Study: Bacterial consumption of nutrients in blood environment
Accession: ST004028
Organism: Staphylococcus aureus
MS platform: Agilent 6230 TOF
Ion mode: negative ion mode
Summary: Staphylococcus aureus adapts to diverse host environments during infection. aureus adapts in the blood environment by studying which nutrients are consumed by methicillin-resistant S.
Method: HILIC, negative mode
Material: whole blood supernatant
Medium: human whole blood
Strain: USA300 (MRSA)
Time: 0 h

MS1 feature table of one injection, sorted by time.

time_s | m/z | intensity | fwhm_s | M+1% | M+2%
99 | 438.154 | 8.4e3 | 5 | - | -
99 | 292.082 | 8.1e3 | 7 | - | -
100 | 378.141 | 3.6e4 | 9 | - | -
100 | 361.084 | 2.0e4 | 7 | - | -
100 | 231.094 | 1.9e4 | 10 | - | -
100 | 324.092 | 1.7e4 | 20 | - | -
100 | 261.100 | 1.7e4 | 7 | - | -
100 | 449.181 | 1.6e4 | 5 | - | -
100 | 437.147 | 1.5e4 | 6 | - | -
100 | 343.080 | 1.1e4 | 9 | - | -
100 | 331.092 | 1.1e4 | 11 | - | -
100 | 461.177 | 8.4e3 | 7 | - | -
100 | 558.237 | 7.1e3 | 4 | - | -
100 | 394.110 | 6.5e3 | 6 | - | -
101 | 370.081 | 3.5e4 | 17 | - | -
101 | 94.979 | 1.8e4 | 6 | - | -
101 | 403.105 | 1.5e4 | 5 | - | -
101 | 588.202 | 1.5e4 | 7 | - | -
101 | 619.285 | 1.5e4 | 6 | - | -
101 | 787.317 | 1.2e4 | 4 | - | -
101 | 663.058 | 1.2e4 | 5 | - | -
101 | 615.121 | 8.1e3 | 4 | - | -
101 | 192.944 | 6.9e3 | 7 | - | -
101 | 589.194 | 6.5e3 | 4 | - | -
102 | 569.258 | 3.4e4 | 7 | 35 | -
102 | 583.269 | 2.5e4 | 8 | 33 | -
102 | 549.087 | 1.9e4 | 6 | - | -
102 | 501.152 | 1.6e4 | 4 | - | -
102 | 373.092 | 1.2e4 | 7 | - | -
102 | 599.310 | 9.9e3 | 7 | - | -
102 | 460.138 | 8.5e3 | 6 | - | -
102 | 287.998 | 6.7e3 | 7 | - | -
103 | 142.927 | 3.4e4 | 7 | - | -
103 | 360.111 | 3.2e4 | 6 | - | -
103 | 643.212 | 1.7e4 | 7 | - | -
103 | 116.926 | 1.5e4 | 4 | - | -
103 | 693.088 | 1.2e4 | 5 | - | -
103 | 811.237 | 1.0e4 | 5 | - | -
104 | 623.036 | 2.3e4 | 7 | - | -
104 | 255.054 | 1.4e4 | 16 | - | -
104 | 909.215 | 8.2e3 | 5 | - | -
105 | 1057.893 | 3.8e4 | 133 | 26 | -
105 | 942.359 | 9.1e3 | 5 | - | -
105 | 406.102 | 8.7e3 | 6 | - | -
105 | 378.919 | 8.4e3 | 6 | - | -
105 | 638.343 | 7.9e3 | 6 | - | -
106 | 190.017 | 3.9e4 | 22 | - | -
106 | 237.983 | 3.1e4 | 42 | - | -
106 | 281.027 | 2.8e4 | 8 | - | -
106 | 1056.914 | 2.7e4 | 127 | - | -
106 | 252.047 | 2.5e4 | 8 | - | -
106 | 320.098 | 2.4e4 | 7 | - | -
106 | 455.008 | 2.3e4 | 11 | - | -
106 | 390.101 | 1.4e4 | 7 | - | -
106 | 721.013 | 1.4e4 | 5 | - | -
106 | 467.173 | 1.3e4 | 5 | - | -
107 | 259.008 | 2.9e4 | 5 | - | -
107 | 254.049 | 2.4e4 | 10 | - | -
107 | 306.081 | 2.3e4 | 6 | - | -
107 | 529.248 | 2.3e4 | 7 | - | -
107 | 130.955 | 2.1e4 | 5 | - | -
107 | 173.048 | 2.0e4 | 9 | - | -
107 | 212.037 | 1.5e4 | 4 | - | -
107 | 375.036 | 1.5e4 | 5 | - | -
107 | 239.049 | 1.4e4 | 10 | - | -
107 | 256.013 | 1.3e4 | 8 | - | -
107 | 160.970 | 1.2e4 | 5 | - | -
107 | 280.063 | 1.1e4 | 5 | - | -
107 | 552.985 | 1.1e4 | 7 | - | -
107 | 741.183 | 9.9e3 | 9 | - | -
107 | 625.318 | 9.7e3 | 5 | - | -
107 | 1021.582 | 9.4e3 | 8 | - | -
108 | 212.926 | 4.2e4 | 8 | - | -
108 | 221.951 | 4.0e4 | 6 | - | -
108 | 192.939 | 3.4e4 | 6 | - | -
108 | 263.016 | 3.1e4 | 11 | - | -
108 | 176.944 | 3.0e4 | 9 | - | -
108 | 138.971 | 2.6e4 | 28 | - | -
108 | 103.003 | 2.5e4 | 9 | - | -
108 | 610.313 | 2.5e4 | 9 | - | -
108 | 147.028 | 2.2e4 | 23 | - | -
108 | 466.178 | 2.2e4 | 9 | - | -
108 | 158.951 | 2.0e4 | 10 | - | -
108 | 389.088 | 2.0e4 | 6 | - | -
108 | 273.041 | 1.8e4 | 8 | - | -
108 | 317.045 | 1.5e4 | 7 | - | -
108 | 211.031 | 1.5e4 | 5 | - | -
108 | 537.229 | 1.4e4 | 5 | - | -
108 | 161.969 | 1.4e4 | 7 | - | -
108 | 295.039 | 1.3e4 | 8 | - | -
108 | 72.993 | 1.0e4 | 5 | - | -
108 | 240.095 | 1.0e4 | 4 | - | -
108 | 100.003 | 1.0e4 | 17 | - | -
108 | 194.031 | 9.4e3 | 19 | - | -
109 | 223.042 | 4.0e4 | 27 | - | -
109 | 279.023 | 3.9e4 | 8 | - | -
109 | 362.974 | 3.1e4 | 23 | - | -
109 | 247.040 | 2.9e4 | 19 | - | -
109 | 407.127 | 2.8e4 | 10 | - | -
109 | 382.102 | 2.6e4 | 17 | - | -
109 | 129.019 | 2.5e4 | 24 | - | -
109 | 496.178 | 2.4e4 | 14 | - | -
109 | 451.159 | 2.3e4 | 4 | - | -
109 | 159.021 | 2.1e4 | 5 | - | -
109 | 522.311 | 2.0e4 | 6 | - | -
109 | 393.123 | 1.8e4 | 8 | - | -
109 | 248.051 | 1.7e4 | 6 | - | -
109 | 523.215 | 1.6e4 | 9 | - | -
109 | 345.094 | 1.6e4 | 9 | - | -
109 | 435.132 | 1.5e4 | 8 | - | -
109 | 213.011 | 1.4e4 | 24 | - | -
109 | 470.166 | 1.4e4 | 11 | - | -
109 | 239.948 | 1.2e4 | 4 | - | -
109 | 269.125 | 1.2e4 | 7 | - | -
109 | 430.154 | 1.2e4 | 5 | - | -
109 | 161.042 | 1.1e4 | 8 | - | -
109 | 272.061 | 1.1e4 | 6 | - | -
109 | 137.965 | 1.0e4 | 17 | - | -
109 | 404.112 | 9.9e3 | 4 | - | -
110 | 508.233 | 4.1e4 | 24 | - | -
110 | 210.953 | 4.0e4 | 9 | - | -
110 | 173.984 | 3.0e4 | 5 | - | -
110 | 353.086 | 2.9e4 | 9 | - | -
110 | 872.309 | 2.1e4 | 11 | 56 | -
110 | 501.159 | 2.0e4 | 10 | - | -
110 | 158.985 | 1.8e4 | 6 | - | -
110 | 457.149 | 1.4e4 | 6 | - | -
110 | 413.122 | 1.3e4 | 10 | - | -
110 | 490.186 | 1.3e4 | 12 | - | -
110 | 224.038 | 1.1e4 | 6 | - | -
110 | 549.242 | 1.1e4 | 12 | - | -
111 | 668.348 | 3.7e4 | 9 | - | -
111 | 417.078 | 3.5e4 | 32 | - | -
111 | 221.032 | 3.3e4 | 8 | - | -
111 | 558.241 | 3.2e4 | 9 | - | -
111 | 440.138 | 3.1e4 | 8 | - | -
111 | 244.059 | 2.7e4 | 8 | - | -
111 | 421.140 | 2.4e4 | 17 | - | -
111 | 427.156 | 2.1e4 | 11 | - | -
111 | 482.159 | 2.0e4 | 10 | - | -
111 | 358.120 | 1.8e4 | 10 | - | -
111 | 381.100 | 1.8e4 | 5 | - | -
111 | 484.196 | 1.4e4 | 9 | - | -
111 | 419.128 | 1.3e4 | 6 | - | -
112 | 544.230 | 3.8e4 | 8 | - | -
112 | 583.271 | 2.4e4 | 8 | - | -
112 | 294.054 | 2.4e4 | 17 | - | -
112 | 554.243 | 2.2e4 | 5 | - | -
112 | 725.369 | 2.2e4 | 21 | - | -
112 | 303.050 | 2.1e4 | 12 | - | -
112 | 501.164 | 2.0e4 | 11 | - | -
112 | 700.176 | 1.7e4 | 10 | - | -
112 | 443.148 | 1.5e4 | 7 | - | -
112 | 500.196 | 1.4e4 | 13 | - | -
112 | 536.231 | 1.3e4 | 11 | - | -
112 | 712.358 | 1.3e4 | 6 | - | -
112 | 549.095 | 1.3e4 | 7 | - | -
112 | 666.305 | 1.2e4 | 5 | - | -
112 | 94.924 | 1.2e4 | 5 | - | -
112 | 474.142 | 1.1e4 | 6 | - | -
112 | 353.203 | 1.1e4 | 9 | - | -
113 | 401.127 | 3.7e4 | 4 | - | -
113 | 283.039 | 3.3e4 | 7 | - | -
113 | 456.113 | 3.1e4 | 9 | - | -
113 | 439.135 | 2.3e4 | 11 | - | -
113 | 584.237 | 2.0e4 | 4 | - | -
113 | 600.266 | 1.8e4 | 7 | - | -
113 | 630.292 | 1.7e4 | 18 | - | -
113 | 574.209 | 1.7e4 | 8 | - | -
113 | 538.199 | 1.6e4 | 5 | - | -
113 | 402.094 | 1.6e4 | 8 | - | -
113 | 588.246 | 1.4e4 | 7 | - | -
113 | 739.375 | 1.4e4 | 20 | - | -
113 | 436.146 | 1.3e4 | 7 | - | -
113 | 742.366 | 1.2e4 | 15 | - | -
113 | 572.226 | 1.2e4 | 5 | - | -
113 | 810.411 | 1.1e4 | 6 | - | -
113 | 781.404 | 1.0e4 | 6 | - | -
114 | 656.285 | 2.9e4 | 20 | 47 | -
114 | 530.220 | 2.7e4 | 7 | - | -
114 | 472.166 | 2.3e4 | 11 | - | -
114 | 599.279 | 2.0e4 | 10 | - | -
114 | 755.379 | 1.8e4 | 19 | - | -
114 | 601.252 | 1.5e4 | 7 | - | -
114 | 531.211 | 1.3e4 | 9 | - | -
114 | 782.381 | 1.1e4 | 6 | - | -
114 | 644.295 | 1.0e4 | 6 | - | -
115 | 573.169 | 3.3e4 | 11 | - | -
115 | 455.178 | 3.2e4 | 4 | - | -
115 | 907.404 | 3.2e4 | 7 | 46 | -
115 | 485.094 | 3.1e4 | 5 | - | -
115 | 142.927 | 3.0e4 | 10 | - | -
115 | 585.250 | 2.6e4 | 10 | 48 | -
115 | 298.071 | 2.0e4 | 8 | - | -
115 | 441.150 | 1.8e4 | 8 | - | -
115 | 116.926 | 1.8e4 | 5 | - | -
115 | 603.252 | 1.7e4 | 9 | - | -
115 | 450.186 | 1.5e4 | 29 | - | -
115 | 794.424 | 1.4e4 | 19 | - | -
115 | 615.261 | 1.2e4 | 6 | - | -
